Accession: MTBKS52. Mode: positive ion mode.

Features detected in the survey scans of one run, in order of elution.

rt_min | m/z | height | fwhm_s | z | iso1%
16.84 | 629.573 | 1.9e1 | 5 | - | -
16.84 | 583.609 | 1.7e1 | 6 | - | -
16.84 | 112.113 | 9.4e0 | 5 | - | -
16.84 | 927.229 | 9.1e0 | 8 | - | -
16.84 | 674.642 | 3.7e1 | 4 | - | -
16.84 | 273.171 | 3.2e1 | 7 | - | -
16.84 | 633.608 | 3.0e1 | 3 | - | -
16.84 | 554.578 | 2.6e1 | 2 | - | -
16.84 | 672.633 | 2.6e1 | 6 | - | -
16.84 | 642.586 | 2.6e1 | 3 | - | -
16.84 | 603.557 | 2.5e1 | 3 | - | -
16.84 | 593.448 | 1.5e1 | 10 | - | -
16.84 | 723.640 | 1.3e1 | 4 | - | -
16.84 | 142.099 | 6.1e0 | 7 | - | -
16.85 | 648.629 | 3.8e1 | 4 | - | -
16.85 | 607.595 | 3.7e1 | 4 | - | -
16.85 | 692.685 | 3.7e1 | 3 | - | -
16.85 | 588.551 | 3.4e1 | 8 | - | -
16.85 | 546.498 | 2.2e1 | 4 | - | -
16.85 | 533.480 | 2.1e1 | 4 | - | -
16.85 | 170.100 | 1.5e1 | 12 | - | -
16.85 | 730.709 | 1.4e1 | 4 | - | -
16.86 | 540.550 | 3.5e1 | 13 | - | -
16.86 | 691.688 | 1.3e1 | 5 | - | -
16.87 | 664.669 | 3.9e1 | 6 | - | -
16.87 | 564.557 | 3.6e1 | 5 | - | -
16.87 | 616.585 | 3.4e1 | 4 | - | -
16.87 | 589.544 | 3.0e1 | 8 | - | -
16.87 | 565.544 | 2.6e1 | 9 | - | -
16.87 | 659.630 | 2.3e1 | 6 | - | -
16.87 | 783.717 | 7.1e0 | 3 | - | -
16.88 | 646.616 | 3.7e1 | 5 | - | -
16.88 | 548.520 | 3.3e1 | 12 | - | -
16.88 | 658.624 | 2.9e1 | 7 | - | -
16.88 | 651.647 | 2.4e1 | 4 | - | -
16.88 | 461.382 | 8.1e0 | 4 | - | -
16.89 | 591.563 | 3.7e1 | 6 | - | -
16.89 | 593.576 | 3.6e1 | 5 | - | -
16.89 | 603.568 | 3.6e1 | 5 | - | -
16.89 | 561.505 | 2.2e1 | 4 | - | -
16.89 | 539.541 | 1.8e1 | 9 | - | -
16.89 | 699.638 | 1.7e1 | 4 | - | -
16.89 | 746.722 | 1.0e1 | 6 | - | -
16.90 | 623.623 | 3.2e1 | 7 | - | -
16.90 | 686.658 | 3.0e1 | 5 | - | -
16.90 | 510.503 | 2.1e1 | 5 | - | -
16.90 | 542.576 | 1.7e1 | 4 | - | -
16.90 | 158.967 | 1.3e1 | 7 | - | -
16.90 | 215.129 | 1.0e1 | 6 | - | -
16.90 | 675.647 | 2.8e1 | 6 | - | -
16.90 | 560.513 | 2.6e1 | 9 | - | -
16.90 | 657.592 | 2.0e1 | 4 | - | -
16.90 | 226.961 | 1.6e1 | 7 | - | -
16.90 | 731.610 | 8.1e0 | 4 | - | -
16.91 | 577.553 | 2.7e1 | 5 | - | -
16.91 | 573.507 | 2.6e1 | 10 | - | -
16.91 | 642.577 | 2.5e1 | 4 | - | -
16.91 | 587.525 | 1.7e1 | 5 | - | -
16.91 | 541.564 | 1.5e1 | 6 | - | -
16.91 | 709.735 | 1.0e1 | 4 | - | -
16.92 | 604.583 | 3.9e1 | 8 | - | -
16.92 | 524.518 | 3.2e1 | 12 | 1 | 53
16.92 | 635.621 | 3.2e1 | 5 | - | -
16.92 | 649.633 | 2.7e1 | 4 | - | -
16.92 | 526.539 | 2.6e1 | 4 | - | -
16.92 | 730.694 | 2.2e1 | 5 | - | -
16.92 | 615.547 | 2.0e1 | 5 | - | -
16.92 | 667.584 | 1.8e1 | 4 | - | -
16.92 | 229.150 | 1.2e1 | 4 | - | -
16.92 | 764.749 | 1.2e1 | 5 | - | -
16.93 | 632.592 | 4.3e1 | 6 | - | -
16.93 | 596.607 | 4.0e1 | 7 | - | -
16.93 | 582.598 | 3.9e1 | 6 | - | -
16.93 | 678.681 | 3.0e1 | 4 | - | -
16.93 | 600.520 | 2.0e1 | 5 | - | -
16.93 | 693.679 | 2.0e1 | 6 | - | -
16.93 | 129.990 | 1.5e1 | 8 | - | -
16.94 | 624.630 | 3.4e1 | 3 | - | -
16.94 | 691.675 | 2.2e1 | 4 | - | -
16.94 | 532.487 | 2.1e1 | 6 | - | -
16.94 | 282.224 | 1.3e1 | 5 | - | -
16.94 | 504.457 | 1.1e1 | 3 | - | -
16.94 | 480.448 | 1.0e1 | 6 | - | -
16.95 | 610.621 | 4.2e1 | 12 | - | -
16.95 | 672.636 | 2.9e1 | 3 | - | -
16.95 | 581.574 | 2.8e1 | 7 | - | -
16.95 | 688.674 | 2.6e1 | 6 | - | -
16.95 | 681.611 | 1.8e1 | 6 | - | -
16.95 | 714.686 | 1.5e1 | 4 | - | -
16.95 | 555.570 | 1.4e1 | 7 | - | -
16.95 | 102.096 | 1.4e1 | 6 | - | -
16.95 | 478.446 | 9.1e0 | 3 | - | -
16.95 | 564.549 | 3.7e1 | 4 | - | -
16.95 | 607.589 | 3.6e1 | 3 | - | -
16.95 | 664.662 | 3.5e1 | 4 | - | -
16.95 | 652.666 | 2.7e1 | 3 | - | -
16.95 | 679.696 | 2.3e1 | 5 | - | -
16.95 | 710.635 | 1.5e1 | 6 | - | -
16.95 | 157.093 | 1.1e1 | 5 | - | -
16.95 | 355.281 | 1.1e1 | 4 | - | -
16.95 | 667.741 | 6.8e0 | 5 | - | -
16.96 | 566.572 | 3.7e1 | 4 | - | -
16.96 | 659.607 | 2.4e1 | 7 | - | -
16.96 | 641.584 | 2.1e1 | 5 | - | -
16.96 | 557.469 | 1.5e1 | 5 | - | -
16.97 | 651.593 | 2.7e1 | 3 | - | -
16.97 | 611.624 | 2.2e1 | 5 | - | -
16.97 | 111.023 | 1.5e1 | 9 | - | -
16.97 | 528.548 | 1.3e1 | 4 | - | -
16.99 | 407.337 | 3.2e1 | 3 | - | -
16.99 | 175.148 | 3.2e1 | 5 | - | -
16.99 | 211.175 | 3.1e1 | 2 | - | -
16.99 | 146.986 | 2.9e1 | 3 | - | -
16.99 | 338.529 | 1.5e1 | 3 | - | -
16.99 | 390.300 | 1.0e1 | 4 | - | -
17.00 | 581.593 | 2.5e1 | 3 | - | -
17.00 | 267.185 | 2.2e1 | 3 | - | -
17.01 | 551.531 | 2.4e1 | 5 | - | -
17.01 | 685.650 | 1.6e1 | 3 | - | -
17.01 | 731.731 | 1.1e1 | 4 | - | -
17.02 | 720.717 | 2.3e1 | 3 | - | -
17.02 | 393.297 | 1.9e1 | 7 | - | -
17.02 | 739.694 | 8.1e0 | 4 | - | -
17.03 | 582.588 | 4.0e1 | 4 | - | -
17.03 | 105.963 | 9.1e0 | 4 | - | -
17.04 | 701.671 | 1.7e1 | 3 | - | -
17.05 | 643.583 | 3.1e1 | 9 | - | -
17.05 | 443.336 | 2.1e1 | 5 | - | -
17.05 | 714.672 | 2.1e1 | 5 | - | -
17.05 | 103.958 | 2.1e1 | 16 | - | -
17.05 | 726.695 | 1.9e1 | 4 | - | -
17.05 | 521.487 | 1.8e1 | 6 | - | -
17.05 | 731.696 | 1.7e1 | 4 | - | -
17.05 | 505.447 | 1.5e1 | 4 | - | -
17.05 | 470.474 | 1.1e1 | 8 | - | -
17.06 | 596.616 | 4.3e1 | 6 | - | -
17.06 | 647.630 | 3.3e1 | 4 | - | -
17.06 | 560.522 | 3.1e1 | 5 | - | -
17.06 | 600.540 | 2.9e1 | 2 | - | -
17.06 | 613.564 | 2.3e1 | 6 | - | -
17.06 | 628.559 | 2.3e1 | 4 | - | -
17.06 | 589.549 | 3.5e1 | 6 | - | -
17.06 | 661.632 | 3.3e1 | 7 | - | -
17.06 | 689.670 | 3.1e1 | 3 | - | -
17.06 | 226.957 | 2.1e1 | 3 | - | -
17.06 | 540.437 | 1.7e1 | 4 | - | -
17.07 | 510.494 | 3.8e1 | 7 | - | -
17.07 | 601.554 | 3.8e1 | 7 | - | -
17.07 | 672.624 | 3.6e1 | 4 | - | -
17.07 | 551.539 | 3.2e1 | 4 | - | -
17.07 | 561.518 | 2.6e1 | 4 | - | -
17.07 | 526.435 | 2.5e1 | 6 | - | -
17.07 | 759.676 | 1.4e1 | 4 | - | -
17.07 | 626.678 | 1.2e1 | 6 | - | -
17.07 | 493.457 | 1.1e1 | 8 | - | -
17.08 | 638.640 | 4.3e1 | 5 | - | -
17.08 | 577.551 | 3.9e1 | 8 | - | -
17.08 | 686.647 | 2.7e1 | 6 | - | -
17.08 | 546.509 | 2.4e1 | 5 | - | -
17.08 | 611.637 | 2.2e1 | 3 | - | -
17.08 | 215.133 | 1.8e1 | 5 | - | -
17.08 | 570.617 | 1.7e1 | 4 | - | -
17.08 | 766.734 | 1.2e1 | 4 | - | -
17.09 | 605.577 | 3.8e1 | 3 | - | -
17.09 | 567.557 | 3.1e1 | 4 | - | -
17.09 | 547.492 | 2.6e1 | 10 | - | -
17.09 | 365.895 | 8.4e0 | 3 | - | -
17.10 | 664.662 | 4.3e1 | 5 | - | -
17.10 | 182.196 | 3.7e1 | 14 | - | -
17.10 | 687.635 | 2.7e1 | 7 | - | -
17.10 | 217.112 | 2.1e1 | 3 | - | -
17.10 | 129.990 | 1.7e1 | 5 | - | -
17.10 | 742.720 | 1.7e1 | 6 | - | -
17.10 | 105.955 | 1.5e1 | 7 | - | -
17.10 | 505.460 | 1.2e1 | 4 | - | -
17.11 | 682.644 | 3.2e1 | 8 | - | -
17.11 | 560.508 | 3.0e1 | 10 | - | -
17.11 | 713.680 | 2.1e1 | 5 | - | -
17.11 | 686.208 | 2.1e1 | 4 | - | -
17.11 | 527.532 | 1.6e1 | 3 | - | -
17.11 | 517.443 | 1.5e1 | 6 | - | -
17.11 | 780.734 | 7.1e0 | 3 | - | -
17.12 | 766.548 | 3.4e1 | 4 | - | -
17.12 | 689.655 | 2.6e1 | 4 | - | -
17.12 | 699.657 | 1.9e1 | 5 | - | -
17.12 | 706.497 | 1.3e1 | 5 | - | -
17.12 | 628.597 | 3.0e1 | 5 | - | -
17.12 | 509.497 | 2.0e1 | 3 | - | -
17.12 | 528.550 | 1.8e1 | 8 | - | -
17.12 | 149.935 | 1.3e1 | 2 | - | -
17.12 | 415.293 | 8.1e0 | 5 | - | -
17.13 | 718.686 | 4.0e1 | 7 | - | -
17.14 | 690.670 | 4.0e1 | 14 | - | -
17.14 | 520.494 | 3.3e1 | 9 | - | -
17.14 | 601.541 | 3.2e1 | 7 | - | -
17.14 | 684.211 | 2.9e1 | 8 | - | -
17.14 | 714.689 | 2.6e1 | 8 | - | -
17.14 | 558.505 | 2.3e1 | 5 | - | -
17.14 | 484.498 | 2.1e1 | 5 | - | -
17.14 | 737.535 | 1.8e1 | 5 | - | -
17.14 | 359.241 | 1.4e1 | 5 | - | -
17.15 | 661.639 | 3.6e1 | 3 | - | -
17.15 | 413.279 | 3.1e1 | 11 | 1 | 35
17.15 | 535.497 | 3.0e1 | 16 | - | -
17.15 | 710.692 | 2.3e1 | 6 | - | -
17.16 | 670.636 | 3.9e1 | 4 | - | -
17.16 | 645.610 | 3.7e1 | 17 | - | -
17.16 | 507.475 | 1.9e1 | 6 | - | -
17.16 | 129.993 | 1.9e1 | 8 | - | -
17.17 | 540.553 | 4.2e1 | 3 | - | -
17.17 | 508.494 | 3.1e1 | 7 | - | -
17.17 | 698.637 | 2.7e1 | 6 | - | -
17.17 | 265.968 | 2.7e1 | 3 | - | -
17.17 | 730.705 | 2.4e1 | 5 | - | -
17.17 | 726.673 | 1.9e1 | 9 | - | -
17.17 | 704.676 | 3.9e1 | 4 | - | -
17.17 | 701.649 | 3.6e1 | 4 | - | -
17.17 | 696.654 | 2.7e1 | 6 | - | -
17.17 | 738.716 | 2.3e1 | 4 | - | -
17.17 | 525.527 | 2.0e1 | 10 | - | -
17.17 | 406.325 | 1.9e1 | 8 | - | -
17.18 | 631.587 | 3.8e1 | 11 | - | -
17.18 | 391.291 | 2.4e1 | 9 | - | -
17.18 | 170.098 | 1.4e1 | 5 | - | -
17.19 | 146.985 | 4.1e1 | 11 | - | -
17.19 | 630.580 | 4.0e1 | 6 | - | -
17.19 | 686.661 | 3.2e1 | 7 | - | -
17.19 | 534.497 | 3.2e1 | 7 | - | -
17.19 | 519.472 | 2.8e1 | 8 | - | -
17.19 | 393.300 | 1.9e1 | 3 | - | -
17.19 | 744.723 | 1.8e1 | 4 | - | -
17.19 | 438.395 | 1.3e1 | 4 | - | -
17.19 | 713.228 | 8.1e0 | 6 | - | -
17.20 | 567.570 | 4.2e1 | 16 | - | -
17.20 | 628.574 | 3.8e1 | 9 | - | -
17.20 | 522.505 | 3.7e1 | 17 | - | -
17.20 | 603.565 | 3.4e1 | 8 | - | -
17.20 | 565.554 | 3.2e1 | 6 | - | -
17.20 | 506.457 | 1.4e1 | 5 | - | -
17.20 | 500.525 | 1.4e1 | 3 | - | -
17.20 | 112.116 | 9.1e0 | 7 | - | -
17.21 | 656.600 | 3.8e1 | 13 | - | -
17.21 | 510.495 | 3.6e1 | 4 | - | -
17.21 | 586.531 | 2.7e1 | 8 | - | -
17.21 | 748.733 | 2.3e1 | 4 | - | -
17.21 | 136.024 | 1.2e1 | 18 | - | -
17.21 | 229.148 | 1.1e1 | 3 | - | -
17.22 | 665.651 | 3.8e1 | 5 | - | -
17.22 | 487.361 | 3.0e1 | 3 | - | -
17.22 | 643.583 | 2.8e1 | 3 | - | -
17.22 | 558.479 | 1.6e1 | 6 | - | -
17.23 | 443.341 | 4.2e1 | 14 | - | -
17.23 | 673.637 | 3.0e1 | 5 | - | -
17.23 | 629.580 | 2.8e1 | 7 | - | -
17.23 | 732.709 | 2.7e1 | 7 | - | -
17.23 | 482.423 | 2.7e1 | 4 | - | -
17.23 | 649.631 | 4.2e1 | 5 | - | -
17.23 | 700.668 | 3.8e1 | 6 | - | -
17.23 | 531.394 | 2.9e1 | 4 | - | -
17.23 | 103.961 | 2.7e1 | 17 | - | -
17.23 | 511.497 | 2.2e1 | 4 | - | -
17.23 | 573.531 | 2.1e1 | 4 | - | -
17.23 | 542.546 | 1.7e1 | 5 | - | -
17.23 | 558.490 | 1.7e1 | 4 | - | -
17.23 | 683.608 | 1.7e1 | 3 | - | -
17.24 | 553.548 | 3.6e1 | 5 | - | -
17.24 | 539.528 | 3.3e1 | 14 | - | -
17.24 | 570.594 | 2.7e1 | 5 | - | -
17.24 | 555.575 | 2.1e1 | 8 | - | -
17.25 | 659.627 | 3.9e1 | 7 | - | -
17.25 | 581.577 | 3.7e1 | 3 | - | -
17.25 | 498.508 | 3.5e1 | 5 | - | -
17.25 | 708.693 | 3.2e1 | 6 | - | -
17.25 | 679.648 | 3.0e1 | 3 | - | -
17.25 | 523.501 | 2.5e1 | 5 | - | -
17.25 | 355.285 | 2.4e1 | 5 | - | -
17.25 | 760.785 | 1.2e1 | 5 | - | -
17.26 | 551.526 | 3.2e1 | 9 | - | -
17.26 | 533.483 | 3.1e1 | 2 | - | -
17.26 | 521.478 | 1.9e1 | 3 | - | -
17.26 | 503.419 | 1.4e1 | 6 | - | -
17.27 | 562.533 | 3.8e1 | 3 | - | -
17.27 | 570.470 | 3.3e1 | 10 | - | -
17.27 | 480.461 | 1.8e1 | 7 | - | -
17.27 | 544.480 | 1.8e1 | 3 | - | -
17.27 | 724.711 | 1.6e1 | 4 | - | -
17.27 | 619.443 | 1.6e1 | 4 | - | -
17.28 | 593.581 | 4.2e1 | 5 | - | -
17.28 | 549.518 | 3.6e1 | 10 | - | -
17.28 | 695.673 | 3.3e1 | 4 | - | -
17.28 | 226.958 | 3.0e1 | 17 | - | -
17.28 | 441.311 | 2.5e1 | 5 | - | -
17.28 | 641.587 | 2.3e1 | 3 | - | -
17.28 | 466.419 | 1.6e1 | 4 | - | -
17.28 | 680.700 | 4.2e1 | 5 | - | -
17.28 | 487.372 | 3.6e1 | 8 | - | -
17.28 | 217.110 | 2.9e1 | 6 | - | -
17.28 | 802.737 | 1.3e1 | 4 | - | -
17.29 | 623.638 | 4.0e1 | 3 | - | -
17.29 | 645.603 | 3.5e1 | 5 | - | -
17.29 | 524.516 | 3.4e1 | 8 | - | -
17.29 | 631.593 | 3.4e1 | 7 | - | -
17.29 | 483.465 | 1.4e1 | 5 | - | -
17.29 | 792.773 | 1.1e1 | 4 | - | -
17.30 | 642.581 | 4.1e1 | 14 | - | -
17.30 | 671.621 | 2.9e1 | 4 | - | -
17.30 | 512.527 | 2.8e1 | 4 | - | -
17.30 | 748.717 | 2.5e1 | 3 | - | -
17.30 | 526.425 | 2.4e1 | 6 | - | -
17.30 | 124.089 | 1.7e1 | 6 | - | -
17.30 | 421.328 | 1.7e1 | 3 | - | -
17.31 | 616.588 | 3.9e1 | 5 | - | -
17.31 | 628.582 | 3.8e1 | 14 | - | -
17.31 | 688.651 | 3.7e1 | 3 | - | -
17.31 | 670.616 | 3.6e1 | 7 | - | -
17.31 | 548.523 | 3.3e1 | 4 | - | -
17.31 | 581.589 | 3.2e1 | 5 | - | -
17.31 | 714.684 | 2.8e1 | 4 | - | -
17.31 | 546.510 | 2.7e1 | 6 | - | -
17.31 | 691.675 | 2.6e1 | 5 | - | -
17.31 | 583.601 | 2.5e1 | 4 | - | -
17.31 | 756.711 | 1.9e1 | 4 | - | -
17.31 | 149.935 | 9.8e0 | 5 | - | -
17.32 | 615.562 | 3.5e1 | 8 | - | -
17.32 | 698.671 | 3.0e1 | 4 | - | -
17.32 | 669.615 | 2.6e1 | 8 | - | -
17.32 | 730.708 | 2.2e1 | 5 | - | -
17.32 | 621.435 | 1.7e1 | 8 | - | -
17.33 | 686.658 | 3.9e1 | 6 | - | -
17.33 | 661.643 | 3.9e1 | 5 | - | -
17.33 | 265.973 | 3.1e1 | 5 | - | -
17.33 | 339.349 | 2.7e1 | 5 | - | -
17.33 | 158.968 | 2.6e1 | 15 | - | -
17.34 | 510.501 | 3.4e1 | 7 | - | -
17.34 | 563.534 | 3.2e1 | 7 | - | -
17.34 | 685.637 | 2.8e1 | 3 | - | -
17.34 | 265.964 | 2.7e1 | 9 | - | -
17.34 | 508.479 | 2.6e1 | 3 | - | -
17.34 | 480.450 | 1.7e1 | 5 | - | -
17.34 | 565.551 | 4.3e1 | 8 | - | -
17.34 | 574.524 | 4.1e1 | 10 | - | -
17.34 | 158.972 | 2.8e1 | 4 | - | -
17.34 | 514.535 | 1.9e1 | 8 | - | -
17.34 | 680.607 | 1.6e1 | 4 | - | -
17.34 | 585.602 | 1.4e1 | 5 | - | -
17.35 | 182.193 | 3.6e1 | 7 | - | -
17.35 | 129.990 | 2.5e1 | 10 | - | -
17.35 | 545.479 | 2.0e1 | 8 | - | -
17.36 | 672.642 | 3.9e1 | 5 | - | -
17.36 | 706.703 | 3.3e1 | 7 | - | -
17.36 | 146.982 | 3.0e1 | 4 | - | -
17.36 | 522.508 | 2.8e1 | 3 | - | -
17.36 | 355.295 | 1.7e1 | 5 | - | -
17.36 | 503.435 | 1.3e1 | 4 | - | -
17.36 | 478.445 | 1.0e1 | 3 | - | -
17.37 | 619.601 | 4.2e1 | 3 | - | -
17.37 | 413.272 | 3.1e1 | 4 | - | -
17.37 | 537.528 | 2.4e1 | 8 | - | -
17.37 | 507.469 | 2.1e1 | 8 | - | -
17.37 | 479.422 | 1.0e1 | 2 | - | -
17.38 | 688.658 | 3.8e1 | 5 | 1 | 67
17.38 | 666.681 | 3.6e1 | 4 | - | -
17.38 | 452.416 | 1.5e1 | 9 | - | -
17.39 | 513.523 | 1.4e1 | 3 | - | -
17.39 | 569.484 | 1.3e1 | 4 | - | -
17.39 | 804.763 | 8.1e0 | 5 | - | -
17.39 | 655.595 | 3.5e1 | 5 | - | -
17.39 | 523.501 | 2.7e1 | 6 | - | -
17.39 | 701.678 | 2.5e1 | 7 | - | -
17.39 | 102.093 | 2.5e1 | 14 | - | -
17.39 | 509.471 | 1.9e1 | 3 | - | -
17.39 | 422.374 | 1.5e1 | 6 | - | -
17.40 | 553.549 | 3.6e1 | 3 | - | -
17.40 | 583.620 | 2.5e1 | 3 | - | -
17.40 | 626.561 | 2.5e1 | 9 | - | -
17.41 | 674.639 | 4.3e1 | 5 | - | -
17.41 | 603.561 | 4.2e1 | 11 | - | -
17.41 | 526.537 | 4.0e1 | 6 | - | -
17.41 | 574.531 | 3.7e1 | 4 | - | -
17.41 | 642.594 | 3.3e1 | 6 | - | -
17.41 | 535.498 | 2.7e1 | 4 | - | -
17.41 | 597.610 | 2.7e1 | 8 | - | -
17.41 | 105.959 | 2.1e1 | 5 | - | -
17.41 | 494.477 | 2.1e1 | 3 | - | -
17.41 | 197.987 | 9.1e0 | 5 | - | -
17.42 | 549.514 | 3.4e1 | 4 | - | -
17.42 | 643.595 | 3.2e1 | 9 | - | -
17.42 | 750.715 | 2.5e1 | 4 | - | -
17.42 | 508.494 | 2.4e1 | 7 | - | -
17.42 | 105.956 | 1.1e1 | 8 | - | -
17.43 | 536.522 | 4.1e1 | 8 | - | -
17.43 | 182.198 | 3.8e1 | 4 | - | -
17.43 | 565.540 | 3.5e1 | 4 | - | -
17.43 | 615.549 | 2.9e1 | 2 | - | -
17.43 | 611.631 | 2.8e1 | 7 | - | -
17.43 | 732.705 | 2.6e1 | 3 | - | -
17.43 | 613.546 | 2.5e1 | 5 | - | -
17.43 | 514.542 | 1.6e1 | 4 | - | -
17.43 | 766.761 | 1.2e1 | 3 | - | -
17.43 | 124.094 | 9.1e0 | 3 | - | -
